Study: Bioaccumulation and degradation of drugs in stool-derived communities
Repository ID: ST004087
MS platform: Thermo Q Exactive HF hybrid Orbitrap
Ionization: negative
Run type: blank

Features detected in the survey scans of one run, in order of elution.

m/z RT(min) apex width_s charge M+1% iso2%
293.176 3.61 2.8e4 5 - - -
144.955 3.61 2.6e4 18 - - -
254.926 3.61 2.2e4 5 - - -
117.924 3.61 2.2e4 15 - - -
127.039 3.61 2.2e4 3 - - -
200.851 3.62 3.8e4 13 - - -
292.945 3.62 3.1e4 14 - - -
211.914 3.63 2.3e4 4 - - -
303.027 3.63 2.2e4 8 - - -
100.951 3.63 4.6e4 7 - - -
72.008 3.63 2.4e4 6 - - -
210.916 3.64 2.7e4 14 - - -
256.921 3.64 2.3e4 7 - - -
94.994 3.65 1.2e5 37 - - -
100.915 3.65 3.6e4 2 - - -
286.841 3.65 2.4e4 12 - - -
135.044 3.65 3.0e4 18 - - -
164.034 3.65 2.8e4 9 - - -
184.007 3.65 2.2e4 2 - - -
147.044 3.65 2.2e4 5 - - -
277.906 3.65 2.7e4 8 - - -
312.836 3.65 2.6e4 7 - - -
113.007 3.66 1.9e5 2 - - -
116.951 3.66 8.4e4 7 - - -
609.558 3.66 4.2e4 9 1 41 -
191.067 3.66 2.9e4 7 - - -
111.008 3.66 7.0e4 9 - - -
235.003 3.66 2.8e4 8 - - -
176.884 3.66 2.4e4 5 - - -
92.025 3.66 2.3e4 6 - - -
118.926 3.67 1.2e5 23 - - -
160.892 3.67 2.4e4 6 - - -
303.896 3.67 2.3e4 3 - - -
191.013 3.67 3.2e4 5 - - -
626.548 3.68 2.9e4 6 - - -
119.053 3.68 2.5e4 19 - - -
116.904 3.69 8.1e4 4 - - -
71.013 3.69 2.5e4 4 - - -
124.954 3.71 2.4e4 9 - - -
112.961 3.71 1.0e5 1 - - -
146.998 3.71 2.2e4 25 - - -
113.007 3.72 2.0e5 3 - - -
275.906 3.72 6.9e4 28 - - -
86.024 3.72 2.6e4 6 - - -
339.200 3.72 2.4e4 6 - - -
140.985 3.72 1.2e5 6 - - -
216.876 3.72 2.7e4 5 - - -
387.027 3.72 2.2e4 1 - - -
173.965 3.73 3.2e4 18 - - -
126.880 3.73 2.2e4 3 - - -
197.807 3.73 2.2e4 1 - - -
88.987 3.74 7.9e4 26 - - -
191.014 3.74 4.2e4 2 - - -
190.888 3.74 2.9e4 10 - - -
330.938 3.74 2.3e4 12 - - -
156.894 3.74 2.4e4 10 - - -
187.018 3.74 2.2e4 6 - - -
112.963 3.75 1.9e5 6 - - -
248.978 3.75 2.9e4 21 - - -
251.015 3.75 2.2e4 4 - - -
191.066 3.76 2.2e4 2 - - -
140.985 3.76 1.3e5 3 - - -
299.919 3.77 2.1e5 25 - - -
279.008 3.77 2.4e4 3 - - -
172.867 3.77 2.3e4 10 - - -
223.000 3.77 2.3e4 2 - - -
135.044 3.77 2.3e4 2 - - -
90.988 3.77 4.7e4 2 - - -
176.997 3.78 5.5e4 10 - - -
